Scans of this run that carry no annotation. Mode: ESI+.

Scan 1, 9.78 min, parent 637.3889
masses = { 559.2707,560.2744,619.2933,587.2639,620.2975,473.2336,485.2417,226.9514,362.9221,473.2800,504.2298,478.2335,477.2197,503.2429 };
heights = { 100,48,41,39,27,18,17,17,15,15,14,14,13,13 };

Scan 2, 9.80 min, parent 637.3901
masses = { 559.2686,619.2924,560.2727,587.2688,620.2954,588.2681,485.2327,486.2078,621.3019,549.2838,473.2336,513.2319,499.2036,517.2147 };
heights = { 100,82,53,34,28,22,17,15,15,13,13,12,12,12 };

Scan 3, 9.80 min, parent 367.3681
masses = { 365.1344,149.0976,320.0554,363.2682,129.9843,170.0426,320.8178,325.1096,365.2000,364.8132 };
heights = { 100,41,41,33,32,29,28,28,27,26 };

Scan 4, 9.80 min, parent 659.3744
masses = { 599.2590,641.2689,600.2656,226.9542,537.2228,627.2706,453.8803,499.1971,252.8705,628.2730,642.2735,657.3690,541.2162,585.2698 };
heights = { 100,81,57,57,52,51,50,50,48,48,46,43,40,38 };

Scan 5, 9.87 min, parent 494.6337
masses = { 492.5434,226.9519,270.3153,451.2699,288.9236,471.7954,134.9893,362.9235,238.8961,418.4838,149.0636,351.9633,367.3117,159.0466 };
heights = { 100,73,56,49,37,37,34,34,33,31,31,31,31,30 };

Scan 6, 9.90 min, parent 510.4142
masses = { 508.5811,507.3289,507.7796,507.5568,133.0884,256.2983,384.8203,320.1908,144.0764,376.8702,226.9424,507.3001,442.8620,508.3049 };
heights = { 100,23,14,12,10,9,9,9,8,8,8,8,8,8 };

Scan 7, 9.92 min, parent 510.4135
masses = { 508.5796,507.8032,306.9016,508.3217,508.8093,507.3792,499.3531,467.3972,188.1004,358.2510,465.5190,228.9426,271.3159,499.8450 };
heights = { 100,15,12,12,12,11,10,10,9,9,9,9,8,8 };

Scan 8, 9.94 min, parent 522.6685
masses = { 270.3131,388.8542,520.1730,520.5298,520.5761,227.9563,320.8608,334.6842,261.1153,357.0473,475.2138,299.3557,237.2375,232.8773 };
heights = { 100,89,82,82,70,67,66,66,63,60,60,57,55,54 };

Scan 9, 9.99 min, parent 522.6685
masses = { 520.5743,488.3280,184.8870,271.3188,270.3175,520.3407,215.0613,233.1203,335.1976,388.8707,168.0602,319.2542,457.7630,228.0494 };
heights = { 100,90,78,70,67,56,51,48,47,47,44,44,44,43 };

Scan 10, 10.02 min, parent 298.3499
masses = { 252.8692,242.2664,254.2501,184.8888,188.0816,206.1948,251.2255,260.2766,229.9985 };
heights = { 100,75,67,63,57,55,49,48,45 };

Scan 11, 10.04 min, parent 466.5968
masses = { 242.2810,463.2772,462.0921,251.2640,464.3622,214.2520,226.1067,379.6573,463.7787,463.3036,343.6977,464.7729,254.2634,304.2415 };
heights = { 100,68,66,63,63,61,60,60,59,57,56,56,55,55 };

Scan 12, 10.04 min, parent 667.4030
masses = { 226.9486,549.2971,430.9236,566.2942,452.2177,552.2659,567.3052,608.4761,348.7932,368.3347,505.2543,565.2968,330.2651,459.2621 };
heights = { 100,80,67,61,59,52,51,46,45,42,41,41,41,41 };

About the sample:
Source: Cyanobacteria
Mass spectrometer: maXis
Preparation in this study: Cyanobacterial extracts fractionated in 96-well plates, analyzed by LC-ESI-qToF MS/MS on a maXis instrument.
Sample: method: LC-ESI-qToF MS/MS, maXis
Study: Cyanobacteria
